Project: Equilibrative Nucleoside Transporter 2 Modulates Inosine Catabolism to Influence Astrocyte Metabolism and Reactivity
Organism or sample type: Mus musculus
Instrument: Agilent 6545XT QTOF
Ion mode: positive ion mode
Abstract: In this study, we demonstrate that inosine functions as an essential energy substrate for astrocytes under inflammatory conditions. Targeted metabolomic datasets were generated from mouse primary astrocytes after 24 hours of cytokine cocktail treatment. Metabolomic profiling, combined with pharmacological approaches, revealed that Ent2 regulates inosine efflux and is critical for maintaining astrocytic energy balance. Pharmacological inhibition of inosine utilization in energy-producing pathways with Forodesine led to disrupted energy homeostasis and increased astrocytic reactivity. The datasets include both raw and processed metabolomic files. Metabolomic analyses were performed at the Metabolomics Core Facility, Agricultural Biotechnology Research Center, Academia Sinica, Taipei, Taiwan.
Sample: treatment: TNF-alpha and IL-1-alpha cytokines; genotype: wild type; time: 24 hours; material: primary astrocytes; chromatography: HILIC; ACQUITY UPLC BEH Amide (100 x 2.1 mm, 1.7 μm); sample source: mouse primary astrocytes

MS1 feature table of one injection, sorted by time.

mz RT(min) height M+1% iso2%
313.186 1.36 3.5e2 - -
152.107 1.36 2.9e2 - -
100.040 1.37 8.9e2 - -
223.976 1.37 5.8e2 - -
176.875 1.37 4.5e2 - -
584.355 1.37 3.4e2 - -
198.185 1.38 7.8e2 - -
606.367 1.38 4.5e2 - -
251.982 1.38 3.3e2 - -
206.101 1.39 1.3e3 - -
244.190 1.39 1.1e3 - -
146.081 1.39 7.9e2 - -
208.169 1.39 4.5e2 - -
269.159 1.39 4.1e2 - -
157.085 1.39 3.9e2 - -
628.381 1.39 3.8e2 - -
199.191 1.39 3.2e2 - -
225.132 1.40 7.3e2 - -
137.097 1.40 4.8e2 - -
228.194 1.40 3.2e2 - -
128.070 1.41 8.8e2 - -
144.065 1.42 6.3e2 - -
269.058 1.42 2.9e2 - -
209.154 1.42 2.9e2 - -
355.040 1.43 4.0e2 - -
107.048 1.43 3.6e2 - -
86.060 1.44 1.4e3 - -
155.117 1.44 1.4e3 - -
113.071 1.44 6.9e2 - -
288.216 1.44 5.9e2 - -
369.260 1.44 5.1e2 - -
96.044 1.44 4.0e2 - -
271.073 1.44 3.8e2 - -
98.071 1.44 3.8e2 - -
277.163 1.45 5.9e2 - -
88.076 1.45 3.5e2 - -
182.112 1.45 9.6e2 - -
461.133 1.45 4.5e2 - -
193.121 1.45 3.0e2 - -
56.049 1.45 2.9e2 - -
141.065 1.46 3.4e2 - -
252.157 1.46 3.0e2 - -
404.087 1.47 9.0e2 - -
269.197 1.47 6.4e2 - -
222.113 1.47 4.9e2 - -
212.165 1.47 4.9e2 - -
166.060 1.47 3.0e2 - -
104.071 1.48 1.3e3 - -
383.989 1.48 1.1e3 - -
93.070 1.48 6.9e2 - -
336.974 1.48 6.6e2 - -
183.102 1.48 5.4e2 - -
54.034 1.48 4.1e2 - -
235.119 1.48 2.6e2 - -
165.999 1.49 5.7e2 - -
110.059 1.49 4.8e2 - -
153.091 1.49 4.8e2 - -
308.139 1.49 4.3e2 - -
209.988 1.49 3.4e2 - -
371.264 1.49 2.7e2 - -
140.102 1.50 5.8e2 - -
215.978 1.50 3.4e2 - -
327.178 1.50 3.3e2 - -
103.086 1.50 1.3e3 - -
421.328 1.50 4.8e2 - -
155.070 1.50 4.7e2 - -
306.977 1.50 4.6e2 - -
85.028 1.50 4.0e2 - -
546.999 1.50 2.8e2 - -
241.030 1.51 9.5e2 - -
263.012 1.51 7.9e2 - -
111.044 1.51 6.5e2 - -
467.245 1.51 5.6e2 - -
231.170 1.51 3.6e2 - -
99.055 1.52 4.0e2 - -
447.343 1.52 3.5e2 - -
112.076 1.52 3.4e2 - -
265.031 1.53 5.6e2 - -
413.264 1.53 3.1e2 - -
134.081 1.54 5.2e2 - -
120.055 1.54 3.8e2 - -
247.019 1.54 3.4e2 - -
129.023 1.55 5.0e2 - -
150.112 1.55 1.1e3 - -
208.099 1.57 4.1e2 - -
213.032 1.58 1.4e3 - -
84.045 1.59 1.3e3 - -
80.050 1.60 1.0e3 - -
181.123 1.60 4.1e2 - -
96.080 1.60 3.9e2 - -
228.194 1.60 3.1e2 - -
94.065 1.60 3.1e2 - -
198.149 1.60 2.9e2 - -
96.044 1.62 2.7e2 - -
142.122 1.63 3.7e2 - -
160.901 1.64 9.1e2 - -
149.082 1.64 5.4e2 - -
98.060 1.65 4.7e2 - -
83.050 1.65 2.7e2 - -
82.040 1.67 4.0e2 - -
151.113 1.67 2.3e2 - -
168.065 1.68 8.4e2 - -
157.086 1.68 4.0e2 - -
130.086 1.69 5.3e2 - -
111.080 1.70 5.7e2 - -
112.095 1.70 4.0e2 - -
200.037 1.70 9.9e2 - -
105.954 1.70 7.2e2 - -
85.910 1.70 3.4e2 - -
113.115 1.70 2.9e2 - -
225.131 1.71 4.5e2 - -
141.091 1.71 4.1e2 - -
112.077 1.73 2.6e2 - -
178.134 1.74 1.2e3 - -
103.955 1.75 1.4e3 - -
82.998 1.75 4.2e2 - -
74.096 1.75 3.8e2 - -
241.002 1.75 3.6e2 - -
235.019 1.76 3.6e2 - -
288.288 1.76 3.2e2 - -
197.103 1.77 1.4e3 - -
124.024 1.79 5.7e2 - -
155.108 1.79 4.2e2 - -
181.059 1.79 3.6e2 - -
202.105 1.79 3.1e2 - -
317.200 1.80 4.5e2 - -
251.981 1.80 3.6e2 - -
95.060 1.80 3.9e2 - -
83.050 1.80 3.5e2 - -
85.910 1.80 3.2e2 - -
228.225 1.81 1.1e3 - -
466.220 1.81 4.3e2 - -
132.102 1.81 3.0e2 - -
152.070 1.82 7.4e2 - -
223.976 1.82 7.3e2 - -
96.080 1.82 4.6e2 - -
86.096 1.83 1.3e3 - -
248.063 1.83 4.1e2 - -
339.141 1.84 5.7e2 - -
198.196 1.84 5.7e2 - -
241.003 1.84 3.9e2 - -
75.092 1.84 3.7e2 - -
122.081 1.85 1.2e3 - -
86.071 1.85 7.5e2 - -
110.096 1.85 6.1e2 - -
196.143 1.85 5.4e2 - -
79.054 1.85 4.3e2 - -
157.169 1.85 4.1e2 - -
370.106 1.85 3.2e2 - -
93.044 1.85 1.1e3 - -
169.086 1.85 5.7e2 - -
195.122 1.85 4.3e2 - -
152.022 1.85 3.2e2 - -
247.073 1.86 6.8e2 - -
175.001 1.86 5.2e2 - -
118.122 1.86 5.2e2 - -
100.076 1.86 4.0e2 - -
189.072 1.86 2.8e2 - -
253.061 1.87 5.8e2 - -
185.165 1.87 5.3e2 - -
117.110 1.87 4.3e2 - -
95.024 1.87 4.3e2 - -
330.056 1.87 3.8e2 - -
246.170 1.88 1.4e3 - -
239.015 1.88 1.1e3 - -
213.069 1.88 1.1e3 - -
96.922 1.88 8.5e2 - -
80.948 1.88 7.9e2 - -
112.895 1.88 7.5e2 - -
376.183 1.88 7.2e2 - -
83.085 1.88 4.5e2 - -
352.044 1.88 4.3e2 - -
100.112 1.88 4.2e2 - -
250.986 1.88 4.0e2 - -
299.015 1.88 3.8e2 - -
240.101 1.88 3.6e2 - -
127.074 1.89 1.3e3 - -
272.185 1.89 8.2e2 - -
399.346 1.89 8.0e2 - -
181.999 1.89 7.8e2 - -
391.284 1.89 6.6e2 - -
225.035 1.89 6.5e2 - -
183.996 1.89 6.1e2 - -
244.011 1.89 5.7e2 - -
99.055 1.89 5.0e2 - -
207.025 1.89 4.7e2 - -
111.043 1.89 4.2e2 - -
149.023 1.89 1.4e3 - -
118.065 1.89 1.1e3 - -
159.059 1.89 9.9e2 - -
141.010 1.89 9.9e2 - -
91.054 1.89 8.9e2 - -
165.009 1.89 6.6e2 - -
183.021 1.89 6.6e2 - -
497.058 1.89 6.2e2 - -
717.059 1.89 4.1e2 - -
85.910 1.89 3.0e2 - -
446.053 1.90 1.2e3 - -
713.065 1.90 1.0e3 - -
444.055 1.90 9.0e2 - -
711.066 1.90 8.3e2 - -
499.055 1.90 8.1e2 - -
448.050 1.90 8.0e2 - -
501.052 1.90 5.8e2 - -
709.069 1.90 4.4e2 - -
442.058 1.90 4.3e2 - -
389.054 1.90 3.8e2 - -
393.050 1.91 7.6e2 - -
715.062 1.91 7.3e2 - -
395.047 1.91 4.6e2 - -
391.052 1.92 9.7e2 - -
551.059 1.92 3.1e2 - -
73.034 1.94 3.3e2 - -
554.055 1.95 4.0e2 - -
1192.088 1.95 4.0e2 - -
553.056 1.96 3.5e2 - -
1194.085 1.99 5.6e2 - -
1190.089 2.02 3.0e2 - -
143.063 2.06 9.8e2 - -
124.041 2.06 9.5e2 - -
90.060 2.06 9.4e2 - -
194.070 2.06 6.8e2 - -
1196.081 2.06 5.0e2 - -
181.037 2.07 1.4e3 - -
230.046 2.07 1.4e3 - -
141.067 2.07 1.3e3 - -
234.040 2.07 7.5e2 - -
126.037 2.07 6.6e2 - -
336.052 2.08 1.3e3 - -
246.170 2.08 5.6e2 - -
71.037 2.09 1.1e3 - -
196.066 2.09 7.8e2 - -
110.035 2.09 5.8e2 - -
73.034 2.09 3.8e2 - -
249.070 2.09 3.4e2 - -
150.022 2.09 1.3e3 - -
289.040 2.09 7.3e2 - -
342.044 2.09 6.4e2 - -
185.993 2.09 4.8e2 - -
247.072 2.09 3.9e2 - -
94.040 2.09 3.7e2 - -
154.042 2.09 3.1e2 - -
83.911 2.10 1.2e3 - -
107.087 2.10 1.0e3 - -
199.969 2.10 5.3e2 - -
95.024 2.10 4.9e2 - -
236.999 2.10 4.4e2 - -
93.019 2.10 4.4e2 - -
343.005 2.11 8.2e2 - -
345.001 2.11 7.3e2 - -
119.035 2.11 6.7e2 - -
186.953 2.11 6.5e2 - -
285.101 2.11 5.5e2 - -
288.005 2.11 5.3e2 - -
126.020 2.11 3.5e2 - -
106.066 2.11 2.7e2 - -
290.002 2.12 8.7e2 - -
233.004 2.12 8.5e2 - -
197.973 2.12 5.6e2 - -
291.998 2.12 5.5e2 - -
111.044 2.12 5.4e2 - -
200.038 2.12 5.2e2 - -
83.085 2.12 4.9e2 - -
358.979 2.12 4.4e2 - -
108.044 2.12 4.2e2 - -
202.927 2.12 3.7e2 - -
360.976 2.12 3.5e2 - -
346.999 2.12 2.8e2 - -
314.091 2.13 1.1e3 - -
81.070 2.13 1.0e3 - -
110.045 2.13 8.4e2 - -
399.346 2.13 8.1e2 - -
111.080 2.13 7.2e2 - -
78.984 2.13 6.1e2 - -
204.925 2.13 5.1e2 - -
341.007 2.13 4.7e2 - -
125.096 2.13 4.6e2 - -
195.138 2.13 4.4e2 - -
57.043 2.13 4.1e2 - -
199.982 2.13 3.5e2 - -
135.080 2.13 3.5e2 - -
313.096 2.13 3.5e2 - -
244.153 2.13 3.3e2 - -
156.138 2.13 3.1e2 - -
154.085 2.13 3.0e2 - -
226.107 2.13 2.8e2 - -
96.922 2.14 7.6e2 - -
347.960 2.14 3.1e2 - -
112.895 2.14 1.0e3 - -
80.948 2.14 9.1e2 - -
95.086 2.14 8.9e2 - -
109.101 2.14 8.0e2 - -
427.377 2.14 5.6e2 - -
179.106 2.14 3.1e2 - -
203.222 2.15 1.0e3 - -
124.076 2.15 5.1e2 - -
141.091 2.15 4.5e2 - -
57.034 2.15 4.3e2 - -
251.982 2.15 4.2e2 - -
391.284 2.15 3.8e2 - -
155.107 2.15 3.1e2 - -
226.181 2.15 2.5e2 - -
85.028 2.16 7.7e2 - -
165.054 2.16 3.6e2 - -
142.122 2.16 3.3e2 - -
130.086 2.17 3.8e2 - -
229.154 2.17 3.5e2 - -
141.101 2.17 3.2e2 - -
173.009 2.18 7.0e2 - -
190.015 2.18 6.4e2 - -
89.042 2.18 5.8e2 - -
150.112 2.18 3.5e2 - -
121.040 2.18 3.0e2 - -
158.027 2.18 2.8e2 - -
86.990 2.19 1.2e3 - -
93.070 2.19 8.6e2 - -
183.076 2.19 8.1e2 - -
80.050 2.19 6.9e2 - -
239.046 2.19 6.3e2 - -
139.032 2.19 4.7e2 - -
174.002 2.19 4.6e2 - -
73.011 2.19 1.3e3 - -
315.111 2.19 1.3e3 - -
114.893 2.19 4.2e2 - -
210.050 2.19 3.7e2 - -
98.006 2.19 3.6e2 - -
615.402 2.19 3.3e2 - -
128.035 2.19 2.8e2 - -
79.054 2.20 9.9e2 - -
170.044 2.20 8.8e2 - -
157.043 2.20 7.6e2 - -
90.037 2.20 6.6e2 - -
243.040 2.20 6.4e2 - -
171.059 2.20 5.5e2 - -
144.011 2.20 5.1e2 - -
179.078 2.20 4.3e2 - -
96.045 2.20 2.8e2 - -
70.065 2.21 1.4e3 - -
102.055 2.21 9.7e2 - -
131.049 2.21 8.5e2 - -
156.048 2.21 6.2e2 - -
86.006 2.21 3.5e2 - -
107.049 2.22 1.3e3 - -
121.064 2.22 4.5e2 - -
239.186 2.23 6.3e2 - -
199.090 2.23 4.5e2 - -
154.033 2.23 3.8e2 - -
149.059 2.23 3.6e2 - -
105.070 2.23 3.3e2 - -
139.075 2.24 7.7e2 - -
118.066 2.24 4.2e2 - -
247.074 2.24 8.8e2 - -
91.054 2.24 8.4e2 - -
303.010 2.24 5.7e2 - -
109.039 2.24 4.1e2 - -
297.154 2.24 3.3e2 - -
110.035 2.25 1.3e3 - -
146.060 2.25 1.1e3 - -
235.020 2.25 4.9e2 - -
288.288 2.25 3.0e2 - -
130.065 2.26 6.0e2 - -
144.081 2.26 5.2e2 - -
372.007 2.26 5.1e2 - -
117.058 2.26 4.0e2 - -
94.065 2.26 3.6e2 - -
140.070 2.26 3.2e2 - -
95.060 2.27 1.3e3 - -
168.065 2.27 1.2e3 - -
240.043 2.27 9.4e2 - -
139.050 2.27 6.0e2 - -
156.077 2.27 5.5e2 - -
199.107 2.27 4.0e2 - -
181.123 2.27 3.7e2 - -
249.061 2.27 3.1e2 - -
81.913 2.27 2.2e2 - -
132.080 2.28 1.2e3 - -
253.075 2.28 1.1e3 - -
242.125 2.28 9.3e2 - -
169.086 2.28 6.9e2 - -
227.096 2.28 5.9e2 - -
150.112 2.28 3.4e2 - -
131.070 2.28 3.1e2 - -
447.344 2.28 3.0e2 - -
205.096 2.29 1.0e3 - -
160.095 2.29 5.0e2 - -
124.085 2.29 4.9e2 - -
196.053 2.29 4.9e2 - -
122.096 2.29 4.5e2 - -
142.064 2.29 4.0e2 - -
156.139 2.29 3.9e2 - -
421.328 2.29 3.8e2 - -
108.044 2.29 3.4e2 - -
392.196 2.29 2.9e2 - -
239.128 2.29 2.6e2 - -
99.044 2.29 8.7e2 - -
111.080 2.29 8.7e2 - -
123.117 2.29 5.1e2 - -
257.067 2.29 3.1e2 - -
393.285 2.29 2.9e2 - -
291.070 2.30 1.2e3 - -
